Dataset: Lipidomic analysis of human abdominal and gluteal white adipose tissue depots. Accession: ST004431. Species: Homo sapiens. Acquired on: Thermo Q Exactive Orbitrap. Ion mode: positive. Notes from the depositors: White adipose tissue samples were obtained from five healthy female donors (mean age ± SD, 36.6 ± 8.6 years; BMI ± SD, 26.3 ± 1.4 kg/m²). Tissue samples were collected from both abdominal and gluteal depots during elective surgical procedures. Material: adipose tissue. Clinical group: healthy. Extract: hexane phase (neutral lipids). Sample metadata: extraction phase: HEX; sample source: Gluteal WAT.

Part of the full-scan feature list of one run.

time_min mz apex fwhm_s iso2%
18.66 944.7698 6.3e6 13 -
18.70 914.7822 2.1e6 21 -
18.70 587.5540 1.5e6 10 -
18.75 896.7706 8.6e8 21 21
18.75 917.7020 5.8e6 21 -
18.75 844.8074 3.1e6 39 -
18.75 969.7177 1.8e6 18 -
18.79 901.7253 3.1e7 18 21
18.79 896.8444 3.9e6 21 -
18.79 896.6523 1.9e6 21 -
18.79 926.8123 1.5e6 26 -
18.83 894.7555 1.0e8 16 -
18.83 946.7864 7.6e7 16 -
18.83 755.6962 5.1e6 13 -
18.83 899.7131 4.3e6 16 -
18.83 888.7670 3.9e6 13 -
18.83 951.7397 2.8e6 21 -
18.88 972.8009 5.7e6 23 -
18.88 870.8262 3.4e6 37 -
18.92 806.7248 1.0e8 26 17
18.92 875.7102 3.2e7 47 -
18.92 908.7709 8.2e6 34 -
18.92 870.6678 5.8e6 37 -
18.92 891.6859 5.1e6 47 -
18.92 870.8693 2.1e6 34 -
18.96 920.7708 2.1e8 13 -
18.96 868.7402 4.6e7 13 -
18.96 943.6995 2.2e6 37 -
18.96 873.6945 2.0e6 13 -
19.01 925.7253 9.0e6 16 -
19.01 941.7036 1.8e6 16 -
19.05 832.7404 2.1e8 16 17
19.05 780.7090 6.7e7 16 15
19.05 837.6949 1.1e7 16 16
19.05 785.6630 3.8e6 16 13
19.05 853.6676 1.5e6 13 -
19.10 884.7710 8.0e7 18 21
19.10 900.7901 7.9e6 16 -
19.10 811.6807 5.2e6 26 19
19.10 889.7271 4.1e6 18 15
19.10 912.7631 1.9e6 10 -
19.14 858.7559 1.6e8 29 19
19.14 863.7113 8.5e6 18 19
19.18 948.8017 9.3e7 13 26
19.18 754.6932 1.8e7 13 13
19.18 953.7558 4.8e6 10 22
19.18 943.7168 3.2e6 10 -
19.18 920.8243 1.8e6 18 -
19.18 998.8149 1.4e6 16 -
19.23 922.7864 4.0e8 18 23
19.23 927.7413 1.8e7 13 20
19.23 934.7867 6.8e6 13 -
19.23 974.8166 3.0e6 42 -
19.23 923.8856 1.5e6 16 -
19.27 867.6833 6.1e6 13 26
19.31 851.7102 4.7e7 13 17
19.31 846.6721 1.1e7 31 -
19.31 846.6890 9.0e6 31 -
19.31 547.4733 6.4e6 26 -
19.31 846.8650 3.9e6 29 -
19.31 919.6967 3.3e6 13 -
19.36 575.5041 6.6e6 21 -
19.36 603.5350 2.0e6 16 -
19.40 825.6951 2.2e7 16 16
19.40 820.6604 8.3e6 16 -
19.40 521.4574 5.8e6 24 -
19.40 820.8052 5.4e6 16 -
19.40 841.6669 2.7e6 13 -
19.40 820.6365 2.5e6 21 -
19.44 872.7711 2.1e9 16 20
19.44 820.7406 1.2e9 16 17
19.44 878.7284 1.9e7 13 -
19.44 573.4888 3.9e6 24 -
19.49 601.5191 4.7e6 18 -
19.49 803.7138 1.4e6 18 -
19.53 495.4414 1.8e6 26 -
19.57 846.7562 1.7e9 31 18
19.57 898.7863 1.4e9 21 21
19.57 794.7248 3.9e8 18 16
19.57 847.6740 6.7e6 26 -
19.57 799.6783 6.6e6 18 -
19.57 549.4889 6.4e6 18 -
19.57 847.6931 4.6e6 26 -
19.57 882.7570 2.3e6 24 -
19.57 868.6963 1.6e6 18 -
19.62 903.7419 1.9e7 39 -
19.62 846.8237 7.1e6 13 -
19.62 898.6674 3.3e6 21 -
19.62 829.7291 2.9e6 24 -
19.62 919.7191 2.6e6 13 -
19.66 898.7128 6.3e6 21 -
19.66 856.7516 2.6e6 26 -
19.66 881.7629 2.1e6 13 -
19.71 873.6860 8.8e6 24 -
19.71 872.6579 5.2e6 21 -
19.71 523.4736 4.7e6 16 -
19.71 599.5050 2.6e6 24 -
19.71 872.6334 2.3e6 21 -
19.79 768.7090 8.9e7 16 14
19.79 948.8021 5.1e7 16 -
